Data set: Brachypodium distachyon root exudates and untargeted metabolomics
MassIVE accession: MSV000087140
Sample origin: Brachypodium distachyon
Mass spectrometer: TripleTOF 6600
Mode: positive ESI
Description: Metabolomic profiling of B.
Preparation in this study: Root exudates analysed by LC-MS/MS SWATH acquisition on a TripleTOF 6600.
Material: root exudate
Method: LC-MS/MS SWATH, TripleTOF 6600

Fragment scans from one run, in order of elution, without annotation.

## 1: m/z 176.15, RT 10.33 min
55.933|112
56.941|169
57.934|81
58.987|37
61.011|44
62.990|43
63.997|40
70.065|54
72.936|140
79.020|271
94.899|38
100.912|41
101.003|999
101.921|126
101.997|80
102.928|70
117.022|38
118.923|51
119.913|36
120.923|43
121.909|32
130.067|191
131.064|46
132.937|51
134.954|402
135.948|48
149.016|30
158.059|36
164.995|34

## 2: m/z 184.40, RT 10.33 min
56.048|54
57.934|42
61.008|59
63.998|32
70.064|47
79.021|184
84.958|93
91.052|124
100.073|35
100.989|48
100.999|33
101.996|82
102.915|72
102.969|150
102.998|36
103.940|57
104.928|55
108.028|121
112.074|33
117.020|49
119.000|126
119.048|50
123.042|45
130.951|259
135.946|31
136.074|65
145.972|35
174.005|999
175.008|112
176.000|38
179.002|67
181.953|108

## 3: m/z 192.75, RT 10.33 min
56.049|128
57.056|49
61.010|46
70.064|241
72.936|69
79.020|67
84.080|33
86.059|54
86.096|36
87.067|58
100.075|999
100.914|50
101.077|33
108.009|76
114.090|306
118.923|90
119.916|47
134.026|34
152.037|154
174.006|58
175.009|52
176.002|57
189.982|140

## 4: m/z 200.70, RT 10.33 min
56.052|160
57.935|414
59.929|156
61.012|84
70.065|252
71.069|71
72.936|167
79.021|97
86.096|159
100.075|960
100.989|100
101.079|581
102.908|75
102.929|101
103.923|91
107.897|64
114.090|175
115.096|181
119.916|315
120.922|530
121.911|156
122.918|129
125.981|79
134.918|103
134.953|98
135.946|601
137.942|396
139.938|75
154.033|121
163.951|292
165.948|163
174.005|72
191.941|82
197.065|999
198.058|842
199.062|99

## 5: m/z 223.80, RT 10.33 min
58.065|291
61.011|106
62.018|64
70.064|255
79.021|143
85.066|63
86.095|274
87.982|62
100.074|58
100.991|66
103.006|999
103.053|60
104.006|111
105.002|157
116.069|272
120.079|252
123.114|63
127.916|61
127.966|135
128.945|128
130.062|66
130.958|142
132.080|90
140.140|84
142.940|152
142.989|284
145.047|189
146.994|619
147.995|63
148.989|90
149.018|157
162.052|94
164.995|86
174.947|86
196.060|103
202.104|299

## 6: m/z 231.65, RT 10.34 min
69.070|169
70.065|999
71.068|38
74.931|59
86.096|704
87.099|31
116.070|934
117.072|57
119.048|45
147.042|145
152.943|69

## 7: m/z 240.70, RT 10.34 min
72.080|45
84.043|199
84.959|54
85.972|123
86.096|236
91.053|53
100.075|33
119.048|146
120.080|82
127.049|78
132.099|94
147.042|301
148.046|31
148.961|854
149.963|137
150.959|129
163.984|999
164.986|153
165.981|189
168.915|68
174.009|43
196.063|268
218.031|197
234.009|39

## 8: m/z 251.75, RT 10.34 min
70.028|57
78.013|64
86.096|366
88.039|96
90.903|70
100.076|118
104.929|55
113.105|54
114.090|72
119.916|334
120.924|155
121.912|153
122.919|68
124.998|70
132.100|151
134.946|480
136.935|90
140.941|232
141.100|103
142.939|81
153.892|618
155.891|430
157.887|157
166.084|65
168.915|825
169.916|53
170.914|999
172.911|526
174.003|197
174.907|118
196.062|633
201.121|60
218.031|430
219.033|104
220.030|110
234.008|278

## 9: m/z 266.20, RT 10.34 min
56.050|98
70.065|102
72.081|68
79.020|54
84.044|999
86.096|787
100.076|79
101.949|193
101.997|61
102.054|106
110.069|95
116.069|131
117.020|262
118.923|127
129.064|62
129.100|79
132.100|605
133.947|166
134.942|117
136.071|56
136.954|60
141.064|56
152.054|72
165.957|80
179.961|130
180.983|232
181.956|50
182.978|61
195.944|72
196.062|260
196.978|94
197.127|508
198.130|67
218.031|136
243.131|127
249.977|52

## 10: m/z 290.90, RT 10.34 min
55.054|155
72.081|999
81.069|102
84.080|99
86.096|649
87.055|55
102.091|900
110.023|158
118.921|130
119.046|68
123.115|274
127.049|114
128.106|80
132.100|83
133.947|140
135.946|63
136.064|675
136.920|113
136.965|166
138.962|81
143.117|84
144.076|64
148.969|59
151.941|108
152.055|110
165.053|139
182.079|134
185.163|313
189.120|54
196.061|196
214.979|76
218.035|260
223.105|222
234.009|63
240.132|77
269.109|102

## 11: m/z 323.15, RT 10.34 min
70.065|646
72.081|196
86.096|533
100.074|82
101.949|147
116.069|373
127.049|85
136.060|280
148.961|112
150.951|76
152.055|187
152.943|333
154.940|148
163.985|538
164.987|103
165.981|98
170.914|212
172.911|143
179.962|382
183.147|299
185.163|263
187.107|94
196.062|562
201.121|377
211.143|213
213.122|999
214.125|128
218.031|435
219.032|87
220.031|78
234.008|297
241.997|173
249.978|138
251.981|192
253.977|80
296.045|98

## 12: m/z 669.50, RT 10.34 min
72.081|69
86.096|246
130.049|145
136.065|171
147.075|277
152.055|68
182.079|69
185.163|102
196.062|999
197.066|59
198.060|53
199.178|102
213.156|59
218.040|224
229.150|94
234.016|375
243.131|159
260.158|59
261.142|88
268.100|54
281.146|114
296.043|53
302.195|81
303.163|166
361.167|83
373.239|162
374.220|63
391.115|111
413.087|218
414.087|61
415.084|57
429.063|129
445.034|60
447.033|56
498.217|60
629.309|58

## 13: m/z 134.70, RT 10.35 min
50.972|335
55.934|114
56.964|60
57.934|92
58.988|999
59.985|42
61.010|88
62.017|96
62.989|947
63.995|37
64.985|72
72.936|234
73.973|93
74.978|460
75.980|132
78.012|112
81.990|312
82.992|682
83.989|38
84.958|159
85.960|120
86.956|110
86.970|51
87.961|33
88.970|43
90.005|54
91.003|43
94.028|138
101.996|137
102.969|160
102.999|47
103.969|54
103.992|76
104.967|95
116.907|62
119.034|56

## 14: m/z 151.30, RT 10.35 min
55.933|149
56.941|45
57.934|322
59.929|159
61.010|97
61.927|49
62.018|43
62.989|113
70.941|42
71.928|63
72.937|999
74.935|92
78.012|32
79.021|58
84.043|45
84.958|37
87.906|245
100.913|55
102.929|255
105.916|31
108.029|36
110.034|49
116.906|82
117.917|103
119.913|54
120.922|71
121.912|31
122.919|45
124.916|38
130.950|74
132.940|80
133.933|33
135.027|237
135.926|44
137.941|41
139.938|41

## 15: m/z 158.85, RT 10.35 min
57.934|42
58.065|74
61.010|151
62.018|52
62.990|46
63.998|552
79.021|999
81.017|39
100.074|34
119.916|50
120.924|37
135.948|33

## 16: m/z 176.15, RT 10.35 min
55.933|76
56.942|102
57.934|112
58.987|52
59.929|38
61.009|40
62.989|48
63.997|31
70.065|58
72.935|111
79.021|282
100.914|30
101.003|999
101.923|111
101.947|39
101.998|53
102.927|89
118.922|40
119.914|30
119.931|33
122.915|36
130.063|159
131.064|42
132.938|54
132.955|38
133.049|35
134.954|340
148.079|37
149.015|30
158.058|35
164.994|34

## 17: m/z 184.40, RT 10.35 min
56.049|49
61.010|35
70.064|48
79.020|188
84.958|77
91.052|97
95.047|33
100.075|53
100.991|56
101.996|73
102.913|51
102.969|153
103.940|57
104.929|35
108.029|83
117.021|46
119.001|140
119.047|39
120.049|31
123.041|33
130.951|222
135.947|32
136.072|45
144.966|36
174.005|999
175.004|106
176.003|32
179.000|56
181.952|89

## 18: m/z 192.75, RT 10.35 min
56.049|112
57.057|49
61.011|43
70.065|223
72.936|58
79.020|49
86.059|54
86.094|39
87.067|49
100.075|999
100.914|45
108.010|62
114.090|294
118.923|82
119.918|55
152.036|151
174.004|59
175.008|53
176.001|51
189.981|152

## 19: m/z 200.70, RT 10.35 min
56.049|157
57.934|477
59.929|191
61.010|117
63.996|90
70.065|168
72.936|235
79.019|246
86.060|92
86.094|106
100.075|882
101.078|760
101.991|82
102.927|81
103.923|120
105.901|107
107.896|79
114.089|153
115.093|147
118.923|72
118.944|106
119.915|460
120.924|571
121.910|144
122.917|178
125.983|79
132.939|122
134.921|117
135.947|826
137.943|280
139.939|85
153.042|73
163.952|219
165.945|139
197.064|999
198.057|958

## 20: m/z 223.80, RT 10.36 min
58.065|164
61.009|95
62.017|64
70.064|246
79.020|96
81.071|54
86.096|248
87.981|85
100.073|61
100.988|69
103.005|999
104.007|190
105.002|121
116.070|378
120.079|219
127.913|76
127.967|124
128.944|144
130.065|83
130.960|130
132.078|85
134.953|64
142.939|124
142.991|330
145.046|90
146.995|656
147.995|99
148.989|80
149.020|138
150.947|70
162.049|72
164.998|68
174.948|73
178.068|59
196.062|109
202.105|132

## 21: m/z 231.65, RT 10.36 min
69.070|160
70.065|999
71.068|35
74.930|50
86.096|728
87.099|37
116.070|985
117.072|45
119.047|47
147.042|142
150.949|33
152.943|70
218.033|35

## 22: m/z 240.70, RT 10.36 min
72.082|39
84.044|175
84.959|54
85.972|90
86.096|263
91.053|41
100.075|34
119.047|135
120.080|66
127.047|81
132.100|96
147.042|279
148.961|660
149.961|90
150.958|119
163.984|999
164.986|186
165.982|197
168.913|44
174.003|35
174.948|30
196.061|248
197.125|35
218.031|218

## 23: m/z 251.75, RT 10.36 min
70.028|69
78.012|54
86.096|397
88.038|89
90.902|107
92.901|53
100.074|102
104.931|50
110.021|64
119.916|367
120.924|126
121.911|147
122.919|66
125.000|72
132.100|162
134.946|466
136.934|106
140.941|256
141.101|91
142.938|73
153.891|710
155.890|426
157.886|118
166.082|56
168.915|914
169.916|70
170.914|999
172.911|468
174.005|175
174.907|113
196.061|488
218.031|407
218.954|75
219.031|61
220.029|78
234.007|237

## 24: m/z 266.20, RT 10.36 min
56.050|113
70.065|103
72.081|80
79.020|75
84.044|999
86.096|769
100.075|79
101.949|215
101.997|130
102.054|98
110.069|70
116.069|145
117.021|532
118.022|92
118.923|142
118.945|80
119.018|79
129.101|93
132.100|639
133.946|167
134.940|197
136.954|70
141.064|66
152.055|114
165.958|123
179.963|128
180.982|461
181.954|76
181.982|75
182.977|130
196.061|334
196.974|136
197.127|565
218.028|145
243.130|146
249.977|65

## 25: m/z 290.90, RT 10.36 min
55.054|109
72.081|675
81.069|131
84.080|115
86.096|591
87.054|72
102.091|999
110.022|257
115.049|72
118.920|114
123.116|335
127.049|161
128.105|81
132.100|188
133.947|127
134.941|79
135.946|83
136.062|788
136.920|114
136.965|164
143.117|112
144.076|105
148.969|113
151.942|98
152.055|154
155.043|72
165.052|102
182.079|87
185.163|203
189.122|89
196.062|218
218.034|282
223.105|375
227.100|74
240.131|120
269.110|143

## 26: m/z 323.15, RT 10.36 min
70.065|586
72.080|108
86.096|391
98.058|60
98.983|58
100.075|69
101.948|72
116.069|383
127.049|57
132.099|58
136.060|244
148.960|67
152.056|179
152.943|239
154.940|99
163.984|305
164.988|57
170.914|144
172.910|96
179.962|232
183.147|260
185.162|112
187.026|70
187.106|103
196.062|441
201.121|330
211.141|242
213.121|999
214.124|114
218.032|293
220.025|61
234.007|222
241.996|84
249.979|113
251.978|170
253.974|59

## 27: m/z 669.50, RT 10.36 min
72.080|61
86.096|237
116.069|61
130.048|128
136.065|193
147.075|243
152.055|82
182.079|78
185.163|104
196.062|999
197.065|59
199.178|84
213.156|56
216.095|54
218.040|197
229.150|114
234.016|342
243.130|137
260.157|56
261.141|80
268.101|68
281.145|77
286.138|61
302.192|79
303.163|200
360.208|57
361.168|87
373.238|124
391.115|106
413.086|183
414.090|54
429.064|114
445.034|55
462.093|59
498.217|67
629.310|55

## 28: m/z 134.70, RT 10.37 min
50.972|346
55.934|120
56.964|45
57.934|95
58.988|999
59.986|47
61.011|110
62.019|80
62.990|933
63.996|30
64.985|57
70.956|40
72.937|263
73.974|121
74.977|417
75.980|129
78.013|92
81.990|264
82.991|568
83.991|38
84.958|128
85.963|94
86.957|126
86.973|33
87.964|41
88.971|38
90.004|40
94.028|120
101.997|118
102.969|107
102.997|48
103.971|53
103.994|75
104.966|65
116.908|53
119.033|42

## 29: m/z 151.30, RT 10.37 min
55.934|160
56.942|42
57.934|327
59.929|170
61.010|77
61.927|54
62.019|51
62.990|123
70.940|53
71.928|51
72.937|999
74.934|71
78.013|44
79.021|43
84.043|32
87.905|157
100.913|62
102.929|293
103.940|40
110.033|51
116.908|51
117.916|104
118.908|40
119.916|33
120.922|59
122.916|34
130.950|47
132.938|86
135.029|174
135.925|74
135.948|56
137.941|45
139.939|50

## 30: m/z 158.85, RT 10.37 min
57.934|40
58.065|57
61.010|144
62.017|44
62.989|54
63.997|494
79.021|999
81.017|56
119.917|51
